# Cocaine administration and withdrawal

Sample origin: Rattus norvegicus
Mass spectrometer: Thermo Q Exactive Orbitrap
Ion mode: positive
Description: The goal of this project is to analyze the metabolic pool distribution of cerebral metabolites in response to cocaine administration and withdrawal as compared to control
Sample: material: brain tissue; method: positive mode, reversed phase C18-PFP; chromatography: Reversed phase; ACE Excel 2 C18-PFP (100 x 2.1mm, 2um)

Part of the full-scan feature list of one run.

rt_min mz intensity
6.02 230.2 2.8e4
6.02 786.7 2.8e4
6.02 537.4 2.6e4
6.02 314.8 5.0e4
6.02 273.9 3.6e4
6.02 538.2 3.4e4
6.02 315.8 3.2e4
6.02 179.1 2.7e4
6.02 575.3 2.6e4
6.02 467.0 2.5e4
6.02 999.6 2.5e4
6.02 540.2 2.5e4
6.03 288.0 1.1e5
6.03 334.8 9.7e4
6.03 300.1 7.6e4
6.03 313.1 6.5e4
6.03 302.6 4.6e4
6.03 316.8 3.9e4
6.03 578.3 3.9e4
6.03 548.4 3.4e4
6.03 565.6 3.4e4
6.03 286.9 3.2e4
6.03 312.2 3.1e4
6.03 424.9 3.1e4
6.03 285.0 3.1e4
6.03 552.4 3.1e4
6.03 322.9 2.9e4
6.03 424.1 2.9e4
6.03 436.0 2.8e4
6.03 423.0 2.8e4
6.03 246.7 2.7e4
6.03 296.2 2.6e4
6.03 670.4 2.6e4
6.04 314.0 1.0e5
6.04 274.3 9.8e4
6.04 203.2 9.0e4
6.04 96.0 7.0e4
6.04 160.3 5.6e4
6.04 192.9 5.4e4
6.04 202.0 5.0e4
6.04 390.9 4.5e4
6.04 271.0 4.3e4
6.04 256.1 4.0e4
6.04 392.9 3.5e4
6.04 320.0 3.2e4
6.04 562.2 3.0e4
6.04 191.2 3.0e4
6.04 568.4 2.9e4
6.04 566.5 2.7e4
6.04 682.3 2.6e4
6.04 281.9 6.9e4
6.04 242.9 5.5e4
6.04 260.8 4.4e4
6.04 249.0 3.5e4
6.04 549.5 3.4e4
6.04 412.6 3.3e4
6.04 302.9 3.0e4
6.05 663.5 6.2e4
6.05 268.1 5.2e4
6.05 321.0 4.0e4
6.05 553.9 3.2e4
6.05 231.0 2.7e4
6.05 229.0 2.6e4
6.05 272.1 2.5e4
6.06 281.3 4.0e4
6.06 262.1 4.0e4
6.06 273.0 3.9e4
6.06 450.3 3.6e4
6.06 302.0 3.3e4
6.06 914.4 2.5e4
6.08 409.1 8.8e4
6.08 640.4 3.5e4
6.08 318.8 2.7e4
6.08 730.3 2.7e4
6.08 410.2 5.4e4
6.08 486.1 2.7e4
6.09 642.4 3.7e4
6.10 691.1 4.0e4
6.11 728.3 5.2e4
6.11 612.3 4.3e4
6.12 715.2 5.5e4
6.12 895.9 4.4e4
6.12 689.3 3.6e4
6.12 698.5 3.4e4
6.13 414.1 4.3e4
6.13 591.3 3.7e4
6.13 402.2 3.1e4
6.14 410.8 1.2e5
6.14 794.4 1.2e5
6.14 414.9 3.7e4
6.14 639.7 3.6e4
6.14 393.2 3.5e4
6.14 662.6 3.0e4
6.14 879.7 2.7e4
6.14 484.0 2.6e4
6.14 666.2 1.0e5
6.14 412.9 5.9e4
6.14 403.0 3.2e4
6.14 404.1 3.0e4
6.14 844.2 2.9e4
6.14 613.3 2.8e4
6.14 520.2 2.7e4
6.14 654.2 2.6e4
6.15 714.1 9.6e4
6.15 668.2 8.3e4
6.15 610.3 7.9e4
6.15 532.2 5.4e4
6.15 606.4 5.0e4
6.15 660.3 4.1e4
6.15 643.0 3.7e4
6.16 920.4 3.5e4
6.16 192.1 3.5e4
6.17 338.4 1.2e5
6.17 256.1 3.8e4
6.17 696.3 3.1e4
6.17 233.2 2.9e4
6.17 609.4 7.9e4
6.17 104.3 5.7e4
6.17 602.4 4.2e4
6.17 928.5 3.0e4
6.17 605.5 3.0e4
6.17 284.1 2.9e4
6.17 355.3 2.7e4
6.17 637.3 2.6e4
6.18 665.1 1.1e5
6.18 318.1 2.8e4
6.18 639.3 2.5e4
6.19 300.9 4.9e4
6.19 641.4 4.6e4
6.20 251.1 6.7e4
6.20 642.3 4.1e4
6.20 844.5 3.5e4
6.20 376.2 3.1e4
6.20 667.4 7.3e4
6.20 607.6 5.3e4
6.20 305.9 3.1e4
6.20 276.0 2.9e4
6.20 419.1 2.8e4
6.20 670.2 2.8e4
6.21 141.2 8.3e4
6.21 314.3 8.1e4
6.21 423.1 6.7e4
6.21 282.0 6.6e4
6.21 636.2 5.8e4
6.21 642.1 5.3e4
6.21 449.9 2.6e4
6.22 370.4 4.5e4
6.22 287.4 4.2e4
6.22 368.7 3.8e4
6.22 684.1 2.6e4
6.23 700.2 7.7e4
6.23 254.3 5.0e4
6.23 658.3 3.6e4
6.23 698.3 3.3e4
6.23 685.2 2.5e4
6.23 155.1 1.1e5
6.23 268.1 5.4e4
6.23 250.3 2.9e4
6.23 699.3 2.8e4
6.24 314.7 7.5e4
6.24 669.1 4.3e4
6.24 237.1 4.1e4
6.24 283.8 4.0e4
6.24 266.0 3.6e4
6.24 298.9 3.5e4
6.24 168.4 3.4e4
6.24 267.0 3.2e4
6.24 232.1 3.1e4
6.24 317.0 2.7e4
6.24 383.1 2.7e4
6.25 663.4 8.2e4
6.25 288.1 6.8e4
6.25 291.0 2.8e4
6.25 887.5 2.5e4
6.26 254.8 6.1e4
6.26 288.9 5.7e4
6.26 326.8 5.5e4
6.26 274.9 5.4e4
6.26 320.8 4.9e4
6.26 290.0 3.2e4
6.26 305.0 2.9e4
6.27 318.7 5.3e4
6.27 154.4 3.8e4
6.27 253.0 3.5e4
6.27 319.8 3.3e4
6.27 260.9 3.2e4
6.27 277.0 3.2e4
6.27 219.0 3.1e4
6.27 793.8 2.9e4
6.27 311.0 2.8e4
6.28 167.0 1.2e5
6.28 172.2 8.7e4
6.28 174.1 6.5e4
6.28 220.1 4.1e4
6.28 304.0 3.6e4
6.28 411.2 3.0e4
6.28 301.8 2.6e4
6.28 90.2 1.1e5
6.28 216.2 3.8e4
6.28 286.9 3.6e4
